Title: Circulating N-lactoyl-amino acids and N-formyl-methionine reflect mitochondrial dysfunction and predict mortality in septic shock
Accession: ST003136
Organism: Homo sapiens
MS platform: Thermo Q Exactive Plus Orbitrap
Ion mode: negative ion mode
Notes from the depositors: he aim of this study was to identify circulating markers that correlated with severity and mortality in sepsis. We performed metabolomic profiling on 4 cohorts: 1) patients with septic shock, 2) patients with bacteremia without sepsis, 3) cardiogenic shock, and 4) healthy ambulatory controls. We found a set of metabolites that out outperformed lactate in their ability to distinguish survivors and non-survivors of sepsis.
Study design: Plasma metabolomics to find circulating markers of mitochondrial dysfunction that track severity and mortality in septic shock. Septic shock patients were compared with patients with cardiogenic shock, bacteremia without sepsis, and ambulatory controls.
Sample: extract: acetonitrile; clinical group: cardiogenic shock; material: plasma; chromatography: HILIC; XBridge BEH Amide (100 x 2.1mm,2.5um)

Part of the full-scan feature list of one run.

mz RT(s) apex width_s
236.953 840 1.2e5 126
166.984 842 6.2e5 21
292.946 842 2.0e5 141
91.030 842 1.2e5 11
233.978 842 6.6e4 139
194.898 842 4.3e4 41
194.899 843 3.7e4 16
199.007 845 1.1e5 166
116.973 845 4.7e4 45
232.979 846 6.6e5 170
233.924 846 1.1e5 137
132.020 846 6.3e4 456
293.176 847 3.8e5 9
248.974 847 1.5e5 20
90.010 847 1.3e5 87
304.928 847 1.2e5 84
467.141 847 6.6e4 9
370.869 847 6.3e4 104
77.016 847 4.0e4 431
91.030 849 2.1e5 7
87.020 849 1.4e5 456
135.030 849 4.6e4 67
74.025 851 6.5e4 17
83.025 853 4.9e5 72
265.148 853 1.3e5 5
199.171 853 6.1e4 30
311.169 854 1.4e5 7
227.202 854 9.5e4 7
124.040 854 6.7e4 519
94.030 854 5.1e4 519
297.153 854 4.8e4 5
101.061 855 6.3e5 75
325.185 855 1.7e5 7
106.041 855 1.5e5 21
92.026 855 1.5e5 52
220.971 855 1.2e5 72
122.025 855 1.1e5 153
120.057 855 8.9e4 14
339.200 855 8.6e4 7
281.249 855 7.4e4 7
143.071 855 6.4e4 519
116.025 855 6.2e4 12
241.218 855 5.6e4 5
222.968 855 4.8e4 101
269.249 855 4.3e4 5
128.045 855 3.9e4 455
227.005 857 4.7e5 150
91.030 857 4.0e5 13
118.041 857 1.2e5 21
244.961 857 1.1e5 104
352.213 857 9.8e4 7
130.041 857 9.3e4 12
132.057 857 5.4e4 14
144.057 857 5.3e4 14
235.122 857 4.9e4 7
157.052 857 4.4e4 12
134.047 858 1.0e5 60
142.041 858 6.5e4 12
285.990 859 7.1e4 58
116.973 859 6.6e4 12
74.025 861 6.7e4 9
167.983 862 9.2e4 88
228.005 862 4.4e4 92
83.025 863 5.1e5 12
278.001 863 5.0e4 42
74.025 864 6.2e4 13
391.289 864 5.7e4 10
184.995 866 4.0e4 63
313.931 867 9.9e4 409
118.918 868 1.9e5 28
336.964 868 5.0e4 56
166.984 870 8.0e5 14
391.021 870 8.5e4 521
328.985 870 4.0e4 34
164.012 871 5.9e4 50
246.981 872 1.4e5 50
351.013 872 5.7e4 42
220.945 876 6.4e4 68
101.061 879 8.4e5 35
204.971 879 1.0e5 64
314.929 880 5.4e4 91
172.950 883 5.0e4 112
276.943 883 4.2e4 52
232.925 885 6.9e5 150
174.955 885 4.3e5 151
374.328 885 7.0e4 10
364.889 885 5.0e4 84
234.922 887 7.1e4 143
83.025 888 6.6e5 26
179.038 888 2.2e5 79
311.169 888 1.6e5 5
325.185 888 1.4e5 5
248.987 888 7.0e4 55
339.200 888 6.9e4 7
313.053 888 6.7e4 38
265.148 888 6.7e4 4
297.153 888 6.5e4 4
198.991 888 6.1e4 63
292.892 891 2.4e5 77
311.902 891 6.7e4 87
293.891 891 5.5e4 75
252.925 891 4.4e4 20
270.935 891 4.1e4 50
312.899 891 4.1e4 80
310.902 892 3.1e5 90
288.909 892 1.3e5 108
174.962 892 1.0e5 129
334.939 892 5.1e4 54
360.935 892 5.0e4 30
474.843 892 4.8e4 20
212.929 892 3.7e4 35
122.025 893 1.0e5 47
252.979 893 5.8e4 72
210.932 895 5.8e5 43
348.935 895 6.0e4 25
186.077 895 4.6e4 75
196.994 896 8.1e5 66
173.958 896 6.6e5 152
286.912 896 2.9e5 112
254.961 896 2.6e5 59
221.031 896 9.4e4 62
155.947 896 9.3e4 106
144.067 896 5.5e4 74
287.912 896 5.3e4 34
414.876 896 4.5e4 18
295.086 896 3.7e4 58
336.899 897 4.0e5 34
156.013 897 1.7e5 100
300.968 897 1.4e5 45
209.934 897 1.4e5 45
418.902 897 1.2e5 37
256.962 897 1.2e5 60
335.903 897 1.1e5 32
197.994 897 9.4e4 58
156.944 897 5.8e4 94
396.865 897 5.6e4 21
257.016 897 5.0e4 63
171.066 897 4.7e4 81
250.982 899 1.3e5 76
259.921 899 7.8e4 43
197.093 899 7.7e4 54
211.932 899 5.4e4 38
142.051 899 3.8e4 519
257.925 900 1.1e5 45
275.936 900 5.5e4 43
299.972 900 3.9e4 43
440.885 900 3.8e4 38
88.988 901 2.4e5 34
176.984 902 9.8e4 53
97.041 906 5.8e5 60
258.921 906 4.2e5 45
212.075 906 2.3e5 74
340.924 906 1.5e5 51
198.954 906 1.1e5 41
339.928 906 5.3e4 43
240.871 906 4.4e4 47
83.025 908 7.6e5 17
235.954 908 1.9e5 118
310.141 908 3.9e4 50
74.025 909 6.6e4 9
164.978 909 5.1e4 51
276.932 910 1.9e5 43
87.045 910 1.5e5 79
102.038 910 1.0e5 83
182.989 910 9.7e4 53
194.940 910 5.9e4 37
239.060 912 1.1e5 34
116.973 912 9.9e4 66
180.952 912 4.3e4 55
118.970 912 4.1e4 70
144.976 913 4.5e4 59
260.918 916 4.5e4 41
215.015 916 4.0e4 51
222.991 917 7.8e4 39
265.075 917 6.1e4 79
120.017 917 5.2e4 40
97.041 920 6.3e5 17
91.030 920 4.4e5 45
167.021 920 4.2e4 59
93.010 921 2.9e5 34
112.986 921 2.1e5 135
171.139 921 7.3e4 87
313.079 921 5.0e4 33
139.976 921 4.8e4 29
114.936 922 1.1e5 37
96.978 922 9.6e4 34
74.962 922 6.2e4 20
298.914 922 5.3e4 21
116.934 922 4.8e4 40
98.949 922 4.8e4 40
138.020 922 4.7e4 87
118.005 922 3.9e4 42
101.061 924 8.4e5 34
73.030 924 5.7e5 384
76.970 924 3.8e5 47
143.108 924 1.8e5 37
95.981 924 1.4e5 38
134.973 924 1.2e5 24
165.041 924 1.0e5 33
80.012 924 6.9e4 36
100.986 925 2.8e5 67
159.010 925 1.2e5 22
84.009 925 1.2e5 16
191.108 925 8.6e4 19
122.025 925 8.3e4 9
281.249 925 8.0e4 22
135.971 925 7.4e4 33
215.033 925 6.4e4 20
77.015 925 6.2e4 22
204.913 925 6.0e4 22
101.981 925 5.4e4 21
92.928 925 4.9e4 16
119.947 925 4.3e4 15
146.966 925 3.8e4 17
